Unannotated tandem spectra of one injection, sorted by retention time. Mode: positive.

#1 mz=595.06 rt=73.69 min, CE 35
mz = np.array([307.09,342.99,360.47])
intensity = np.array([3,100,7])

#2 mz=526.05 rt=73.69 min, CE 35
mz = np.array([399.04,399.88,400.65,412.20,484.12,507.93])
intensity = np.array([80,100,5,4,4,11])

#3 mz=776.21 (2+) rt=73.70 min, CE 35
mz = np.array([353.14,364.44,368.13,397.44,436.79,505.29,506.90,511.07,523.24,524.72,525.33,531.30,556.93,563.28,647.42,685.16,688.71,692.00,698.87,703.35,713.99,723.19,758.37,759.25,768.57,776.47,1047.54,1080.76])
intensity = np.array([24,14,13,12,13,17,100,25,13,30,50,17,12,21,28,13,12,17,13,15,19,34,35,40,19,27,37,22])

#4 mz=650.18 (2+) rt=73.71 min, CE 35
mz = np.array([398.03,524.06])
intensity = np.array([7,100])

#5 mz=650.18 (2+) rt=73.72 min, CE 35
mz = np.array([398.04,524.07])
intensity = np.array([4,100])

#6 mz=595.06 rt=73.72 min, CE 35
mz = np.array([343.00,360.77])
intensity = np.array([100,5])

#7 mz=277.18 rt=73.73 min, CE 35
mz = np.array([235.13])
intensity = np.array([100])

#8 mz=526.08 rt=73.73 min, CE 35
mz = np.array([220.71,275.17,293.07,309.23,395.03,398.47,399.36,400.26,407.31,408.51,413.03,419.44,429.16,436.02,453.73,467.36,481.45,497.05,507.35,508.33,511.33])
intensity = np.array([4,5,3,4,6,35,100,47,8,4,6,9,3,3,4,7,4,8,10,9,5])

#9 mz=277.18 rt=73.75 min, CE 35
mz = np.array([235.10])
intensity = np.array([100])

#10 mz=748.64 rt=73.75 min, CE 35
mz = np.array([253.02,311.39,354.27,361.19,370.02,381.06,398.26,439.29,464.22,493.09,496.00,498.01,507.93,559.31,598.18,609.61,622.21,631.63,660.56,675.07,702.53,703.57,710.30,712.69,715.26,729.55,730.19,731.07])
intensity = np.array([51,23,15,20,13,12,45,15,24,27,100,21,11,21,18,12,61,20,17,16,44,24,23,23,19,67,28,39])

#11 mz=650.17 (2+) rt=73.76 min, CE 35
mz = np.array([398.10,524.05])
intensity = np.array([11,100])

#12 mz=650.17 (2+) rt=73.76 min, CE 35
mz = np.array([398.04,524.23])
intensity = np.array([4,100])

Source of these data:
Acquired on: LTQ-FT (Thermo Fisher Scientific)
Sample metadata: a blank or control run
Data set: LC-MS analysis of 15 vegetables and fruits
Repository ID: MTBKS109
